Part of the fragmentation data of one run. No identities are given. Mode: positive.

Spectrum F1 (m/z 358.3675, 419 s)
```text
102.0871, 60
165.1200, 55
169.1169, 45
226.0472, 49
321.1987, 40
323.2344, 56
324.2223, 45
329.1886, 52
330.2326, 45
339.2318, 57
340.3585, 47
356.3450, 41
356.3801, 48
358.3641, 100
```

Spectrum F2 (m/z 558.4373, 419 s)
```text
109.0969, 70
133.0762, 76
256.2602, 82
257.2610, 100
284.3265, 86
288.9171, 69
297.1558, 85
305.2910, 68
312.3077, 85
347.1733, 85
365.2103, 68
367.2777, 77
396.8865, 69
541.0952, 69
```

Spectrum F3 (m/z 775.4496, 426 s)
```text
119.9988, 12
159.0061, 18
223.8869, 11
271.1478, 10
310.3387, 11
313.1823, 19
339.9091, 11
343.2221, 10
371.1622, 10
399.2153, 100
400.2136, 25
401.2094, 12
452.3722, 11
509.1984, 11
```

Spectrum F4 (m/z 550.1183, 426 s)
```text
103.0726, 40
119.0777, 89
217.0453, 41
224.1162, 45
270.2741, 100
288.2890, 47
305.2009, 40
347.8857, 41
366.2455, 44
414.9031, 44
486.3224, 45
495.0573, 43
509.0816, 53
548.4677, 90
```

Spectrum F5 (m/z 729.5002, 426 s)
```text
159.0011, 16
161.1332, 15
288.9211, 9
313.1769, 14
314.2992, 9
334.7750, 10
353.2648, 11
398.2952, 10
399.2161, 100
400.2205, 18
401.2215, 21
509.3106, 11
601.0764, 10
643.3326, 9
```

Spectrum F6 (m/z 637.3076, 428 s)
```text
171.1463, 30
253.0641, 28
296.1211, 39
304.2557, 33
305.2570, 28
307.2130, 32
309.2021, 84
337.2840, 28
353.2612, 41
354.2719, 51
525.1750, 45
581.2371, 100
582.2419, 64
637.3013, 62
```

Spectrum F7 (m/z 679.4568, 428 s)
```text
153.0836, 9
178.8496, 10
345.2668, 9
348.2752, 10
349.1765, 27
353.2632, 100
354.2650, 14
358.2066, 10
365.1343, 10
390.9399, 13
499.8227, 11
503.3159, 12
606.1840, 10
675.3301, 12
```

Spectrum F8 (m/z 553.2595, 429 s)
```text
177.1163, 100
226.9455, 66
228.1851, 58
356.3488, 62
358.0635, 65
363.1776, 66
380.3133, 66
392.7989, 57
438.2196, 66
481.2765, 82
504.0884, 80
523.8022, 67
551.2219, 67
551.6097, 70
```

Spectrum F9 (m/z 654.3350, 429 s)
```text
129.9821, 47
184.0703, 56
279.2136, 55
313.1557, 59
320.0624, 52
331.2350, 52
386.9848, 49
441.2402, 54
518.3343, 54
560.8250, 49
581.2374, 63
582.2449, 100
637.3063, 61
638.3087, 51
```

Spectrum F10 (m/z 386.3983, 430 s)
```text
104.9863, 24
147.1145, 24
172.1057, 15
191.1502, 17
235.1074, 21
266.9902, 22
270.1169, 16
303.1781, 20
318.1578, 16
324.3160, 19
329.2541, 17
368.3810, 24
369.3975, 22
386.3963, 100
```

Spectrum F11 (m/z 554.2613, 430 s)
```text
172.1135, 45
198.9720, 43
239.1392, 36
256.2680, 37
320.9853, 42
337.9607, 36
391.1922, 41
412.8634, 39
419.2998, 39
425.1088, 64
442.7842, 39
552.3804, 57
552.6014, 41
554.2592, 100
```

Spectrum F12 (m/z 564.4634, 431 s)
```text
172.0848, 36
216.0617, 36
220.9306, 50
248.2577, 44
258.2721, 45
265.1480, 35
270.2733, 92
270.2939, 61
271.2757, 34
272.2794, 37
335.0264, 33
503.2809, 36
508.4099, 38
564.4634, 100
```

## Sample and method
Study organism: Bacteria
Acquired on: maXis
Health: cystic fibrosis
Method: maXis LC-MS/MS
Medium: ISP2
Material: bacterial culture
Dataset: CF sputum bacterial isolates
Accession: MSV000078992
